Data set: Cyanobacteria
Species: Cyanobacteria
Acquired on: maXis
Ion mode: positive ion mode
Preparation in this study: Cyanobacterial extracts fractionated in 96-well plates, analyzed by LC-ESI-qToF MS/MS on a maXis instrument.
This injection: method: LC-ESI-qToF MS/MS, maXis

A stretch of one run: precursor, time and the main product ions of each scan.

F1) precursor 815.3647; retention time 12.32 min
strong (>30%): 150.0365 226.8139 812.1996
medium (5-30%): 146.9975 149.0186 151.0405 217.0681 268.8022 270.8142 311.0341 322.7316 340.7542 379.6898 424.8752 529.0934 566.5410 568.5317 582.5160 583.0299 684.3986 811.1900 813.1942

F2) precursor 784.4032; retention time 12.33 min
strong (>30%): 122.0225
medium (5-30%): 54.0451 107.0119 123.0260 124.0087 125.0307 129.9093 206.9787 226.8157 243.8529 265.7980 362.7089 378.6786 423.0809 515.5825 525.5299 780.6794 781.0629 781.6697 782.7247
weak (<5%): 318.6699 379.6843

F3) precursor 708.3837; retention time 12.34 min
strong (>30%): 438.9360 494.9671 495.9698 550.9953 663.0519 664.0563
medium (5-30%): 362.9527 439.9400 496.9749 552.0025 552.9985 607.0228 608.0250 665.0573 705.0214 705.3531 705.7031
weak (<5%): 158.8672 226.8124 401.6926 569.0152 666.0816

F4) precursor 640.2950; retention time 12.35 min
strong (>30%): 101.9898 122.0277 216.7984 226.8126 239.7874 283.0952 284.1190 401.7055 404.6633 436.7094 460.6953 520.2794 569.0247 569.9687 570.9246 575.0583 583.5340 596.4852 637.0268 637.1533 638.2205 638.2909

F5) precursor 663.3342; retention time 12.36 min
strong (>30%): 439.0688 495.1186 496.1200 607.2068
medium (5-30%): 116.0253 122.0603 226.8837 326.9774 362.8186 383.0278 384.0277 430.7850 438.9736 440.0724 456.7050 495.2203 497.1283 498.7431 525.1367 551.1586 552.1929 608.2141

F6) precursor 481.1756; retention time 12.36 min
strong (>30%): 128.1132 197.1638 441.1632 478.3197 479.1088
medium (5-30%): 141.0834 145.9221 158.9196 226.8836 240.2022 343.0207 359.0242 363.0963 404.8043 413.0571 437.1328 442.1726 446.6529 465.1893 474.1459 477.3228 478.8321

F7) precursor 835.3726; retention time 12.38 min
strong (>30%): 173.0267 226.8820
medium (5-30%): 158.9163 171.0112 174.0277 174.0667 331.8906 362.8146 430.7830 498.7516 566.7192 634.6857 685.2327 702.6519 770.6143 771.2578
weak (<5%): 266.8902 316.1391 476.7796 569.1495 616.7603 831.3661

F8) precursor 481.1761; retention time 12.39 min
strong (>30%): 154.1691 158.9701 175.1449 209.1651 216.9177 231.0880 296.9457 372.1659 441.2936 442.3066 448.2696 448.7543 479.2529 479.3358
medium (5-30%): 310.3168 397.1389 443.2862 469.9129 478.4681

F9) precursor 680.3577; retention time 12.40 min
strong (>30%): 439.2047 495.2646 496.2696 551.3290 663.4536 664.4567
medium (5-30%): 134.9997 226.9577 383.1425 384.1416 440.2113 497.2774 552.3300 553.3227 607.3871 608.3905 613.3416 665.4606 677.4465 677.4830 678.4664
weak (<5%): 283.2357

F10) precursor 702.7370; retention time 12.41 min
strong (>30%): 158.9632 226.9519 362.9284 430.9137 495.2683 551.3264 663.4504
medium (5-30%): 156.0802 228.9565 256.2588 427.1902 431.9146 439.2013 496.2828 498.9004 499.9160 566.8906 570.4837 607.3832 676.3132 699.3958 699.4435

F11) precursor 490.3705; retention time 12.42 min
strong (>30%): 158.9626 159.0153 177.0914 208.1820 217.0871 226.9560 253.0639 268.9744 269.9676 270.3155 277.1066 280.0563 318.8980 336.9334 352.8993 357.2306 375.3595 417.2411 464.7933 487.3238 488.1850 488.4357

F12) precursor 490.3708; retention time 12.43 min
strong (>30%): 150.9318 226.9486 240.2673 242.2823 252.9718 262.1411 266.9446 269.9477 276.9374 278.2737 317.1444 354.1263 354.7970 355.6747 364.9600 369.1962 392.8749 487.3369 487.5164 488.3322 488.4778 488.7607

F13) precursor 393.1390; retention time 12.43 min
strong (>30%): 157.0861 158.9619 159.9123 172.1133 187.1510 226.9481 256.9407 355.3520 390.2521 391.1451 391.1837
medium (5-30%): 189.0754

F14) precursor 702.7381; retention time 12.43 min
strong (>30%): 158.9637 226.9516 430.9150 495.2652 551.3293 566.8879 663.4496
medium (5-30%): 229.0172 239.1345 265.9670 294.9356 362.9249 363.9329 431.9140 439.2013 484.9755 498.8984 499.9010 607.3858 634.4185 685.4282 686.4321

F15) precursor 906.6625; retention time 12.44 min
strong (>30%): 226.9514 245.0997 430.9099 702.8702 770.8640 903.5649
medium (5-30%): 158.9696 246.1065 248.1740 294.9388 300.9888 362.9263 490.4589 494.5724 498.9092 566.8857 634.8784 635.8917 838.8583 903.7009 903.8199 904.5569

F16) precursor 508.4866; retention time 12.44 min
strong (>30%): 256.2694 268.2631 270.3182 271.3247 284.2992 288.1500 304.9738 330.9977 370.0916 411.7950 423.1887 434.9620 437.2255 439.1600 441.3007 451.8030 452.2346 453.8104 465.2993 505.3422 506.1510 506.5741

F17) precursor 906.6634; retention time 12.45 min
strong (>30%): 158.9638 226.9508 362.9277 430.9121 634.8760 770.8451
medium (5-30%): 242.9781 243.0804 245.0963 300.9782 437.4680 490.4595 494.5670 495.5551 498.9093 566.8828 687.4385 702.8630 838.8348 839.3330 903.5679 904.5630

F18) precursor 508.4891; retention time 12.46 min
strong (>30%): 107.9711 122.0970 144.0750 171.0600 189.0889 213.0859 226.9494 243.1177 254.1409 256.3021 270.3115 280.0757 304.9027 361.2282 381.1880 405.1180 438.7343 441.2974 472.4524 505.4694 506.3056 506.5408

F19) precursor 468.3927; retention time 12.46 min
strong (>30%): 265.9621 450.4658 466.5339
medium (5-30%): 111.0785 129.9881 136.1233 149.0233 161.0189 177.1600 201.1016 226.9481 242.2837 261.2619 270.9751 271.2832 352.3568 381.1919 433.4452 434.4488 435.4529 451.4684 452.4670

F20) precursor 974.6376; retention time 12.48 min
strong (>30%): 226.9516 362.9237 430.9154 702.8581
medium (5-30%): 156.9913 158.9655 294.9398 309.1257 361.9816 498.8948 498.9350 508.5896 531.1953 566.8868 582.7856 606.9079 634.8780 741.8707 770.8439 838.8406 906.8325 971.5792

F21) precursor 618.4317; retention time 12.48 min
strong (>30%): 158.9652 218.9241 226.9512 226.9767 241.1081 283.3125 283.9762 326.9081 333.9624 343.2382 349.2223 363.0349 428.8490 446.8041 478.5020 481.2529 491.3026 497.9994 538.6010 547.6357 584.3962 600.8535

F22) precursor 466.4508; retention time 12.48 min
strong (>30%): 226.9494 265.9597 450.4700 451.4692 463.2867 463.7805 464.3062 464.7842
medium (5-30%): 91.0103 125.0949 127.0412 127.1466 129.9876 139.1492 158.9651 170.0932 227.9582 242.2838 269.3006 357.2227 362.9329 452.4803

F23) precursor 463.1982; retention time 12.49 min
strong (>30%): 158.9646 226.9524 393.2043 450.4715 461.2827
medium (5-30%): 189.0890 212.1285 242.2869 289.1711 292.9228 337.1668 338.1725 357.2415 362.9185 375.2203 430.9165 448.2819

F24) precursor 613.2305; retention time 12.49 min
strong (>30%): 158.9681 166.0939 184.8862 226.9473 231.0818 250.9531 430.9096 432.9139 436.1830 437.4808 442.3143 475.9587 476.7970 479.5474 528.8906 539.4050 546.4927 547.4764 576.8960 577.0967 583.8623 610.6594

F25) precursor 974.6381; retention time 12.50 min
strong (>30%): 226.9521 362.9265
medium (5-30%): 227.0365 294.9460 315.1059 333.9547 363.9421 430.9139 447.9276 498.9052 508.5756 524.8154 566.8881 634.8897 702.8672 703.8861 770.8593 838.8400 860.2322 882.2189 906.8204 914.6083

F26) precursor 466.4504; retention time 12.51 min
strong (>30%): 130.1554 140.8563 149.1326 158.9567 220.2096 226.9485 229.1072 242.2787 265.9631 270.3202 294.9389 314.3433 321.3149 329.1605 352.3604 398.2415 430.9240 434.4510 450.4630 463.2876 463.7830 464.3051

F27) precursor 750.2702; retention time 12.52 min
strong (>30%): 709.3790 710.3817 711.3801 746.8447
medium (5-30%): 150.1307 165.0975 226.9492 240.2681 338.9375 362.9284 430.9222 439.2428 474.9360 543.0249 653.3120 685.4307 693.3286 695.3450 712.3830 733.6319 735.8298 747.8526
